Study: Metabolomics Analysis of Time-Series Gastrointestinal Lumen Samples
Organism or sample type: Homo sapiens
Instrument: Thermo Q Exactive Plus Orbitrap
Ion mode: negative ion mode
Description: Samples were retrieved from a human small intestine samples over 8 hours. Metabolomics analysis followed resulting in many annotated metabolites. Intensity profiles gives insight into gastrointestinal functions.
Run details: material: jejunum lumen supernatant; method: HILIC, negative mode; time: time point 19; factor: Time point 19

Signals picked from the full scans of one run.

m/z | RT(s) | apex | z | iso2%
287.114 | 407 | 9.1e4 | - | -
173.003 | 407 | 1.5e5 | - | -
174.955 | 407 | 7.6e4 | - | -
170.832 | 408 | 1.5e5 | - | -
168.835 | 408 | 9.5e4 | - | -
172.829 | 408 | 8.1e4 | - | -
170.869 | 408 | 8.0e4 | - | -
130.956 | 408 | 6.8e4 | - | -
315.832 | 408 | 3.4e5 | 1 | 67
213.879 | 408 | 2.8e5 | - | -
169.833 | 408 | 2.6e5 | - | -
167.835 | 408 | 2.4e5 | - | -
171.830 | 408 | 1.2e5 | - | -
215.876 | 408 | 9.3e4 | - | -
177.902 | 408 | 8.4e4 | - | -
297.822 | 408 | 6.0e4 | - | -
268.800 | 409 | 9.1e4 | - | -
266.803 | 409 | 5.8e4 | - | -
205.838 | 409 | 4.8e5 | - | -
221.902 | 409 | 4.6e5 | - | -
207.836 | 409 | 4.1e5 | - | -
159.844 | 409 | 3.0e5 | - | -
96.921 | 409 | 2.5e5 | - | -
150.885 | 409 | 2.5e5 | - | -
219.844 | 409 | 2.5e5 | - | -
152.882 | 409 | 2.3e5 | - | -
172.841 | 409 | 2.2e5 | 1 | -
256.821 | 409 | 1.9e5 | - | -
253.826 | 409 | 1.9e5 | - | -
116.002 | 409 | 1.9e5 | - | -
258.818 | 409 | 1.8e5 | 1 | 31
261.892 | 409 | 1.8e5 | - | -
177.912 | 409 | 1.7e5 | - | -
223.899 | 409 | 1.4e5 | - | -
209.833 | 409 | 1.3e5 | - | -
221.841 | 409 | 1.3e5 | - | -
108.900 | 409 | 1.3e5 | - | -
265.132 | 409 | 1.2e5 | - | -
179.839 | 409 | 1.2e5 | - | -
210.841 | 409 | 1.1e5 | - | -
297.868 | 409 | 1.1e5 | - | -
263.889 | 409 | 1.1e5 | - | -
117.999 | 409 | 1.0e5 | - | -
299.865 | 409 | 1.0e5 | - | -
261.812 | 409 | 1.0e5 | - | -
125.872 | 409 | 9.8e4 | - | -
181.836 | 409 | 9.7e4 | - | -
211.873 | 409 | 9.3e4 | - | -
232.853 | 409 | 8.0e4 | - | -
128.998 | 409 | 7.7e4 | - | -
154.879 | 409 | 7.6e4 | - | -
123.900 | 409 | 7.1e4 | - | -
174.963 | 409 | 6.5e4 | - | -
110.897 | 409 | 6.4e4 | - | -
119.906 | 409 | 6.3e4 | - | -
167.883 | 409 | 5.9e4 | - | -
213.870 | 409 | 5.9e4 | - | -
163.845 | 409 | 5.8e4 | - | -
100.932 | 410 | 4.0e5 | - | -
155.864 | 410 | 3.7e5 | - | -
161.841 | 410 | 3.3e5 | - | -
166.834 | 410 | 3.0e5 | - | -
464.300 | 410 | 2.5e5 | 1 | -
65.013 | 410 | 1.2e5 | - | -
168.831 | 410 | 1.2e5 | - | -
154.867 | 410 | 1.1e5 | - | -
377.084 | 410 | 1.1e5 | 1 | 26
144.868 | 410 | 7.5e4 | - | -
78.957 | 410 | 6.8e4 | - | -
146.865 | 410 | 6.5e4 | - | -
448.306 | 410 | 6.4e4 | - | -
70.944 | 410 | 4.5e5 | - | -
72.942 | 410 | 3.4e5 | - | -
209.933 | 410 | 1.5e5 | - | -
96.968 | 410 | 1.3e5 | - | -
212.926 | 410 | 1.1e5 | - | -
268.901 | 410 | 9.9e4 | - | -
211.930 | 410 | 5.8e4 | - | -
191.815 | 411 | 1.9e5 | - | -
236.928 | 411 | 1.8e5 | - | -
194.905 | 411 | 1.6e5 | - | -
312.907 | 411 | 1.4e5 | 1 | 51
276.977 | 411 | 7.7e4 | 1 | 50
174.952 | 411 | 7.4e4 | - | -
238.926 | 411 | 6.6e4 | - | -
330.918 | 411 | 1.9e5 | 1 | 41
135.893 | 411 | 9.4e4 | - | -
100.932 | 411 | 3.4e5 | - | -
252.941 | 411 | 8.1e4 | - | -
258.920 | 411 | 6.6e4 | - | -
136.890 | 412 | 2.5e5 | - | -
198.953 | 412 | 1.5e5 | - | -
132.922 | 412 | 1.2e5 | - | -
82.953 | 412 | 7.1e4 | - | -
293.150 | 412 | 1.3e5 | 1 | -
80.973 | 413 | 5.3e5 | 1 | 46
75.007 | 414 | 9.1e4 | - | -
153.867 | 414 | 4.9e5 | - | -
70.945 | 414 | 3.2e5 | - | -
312.907 | 414 | 9.2e4 | - | -
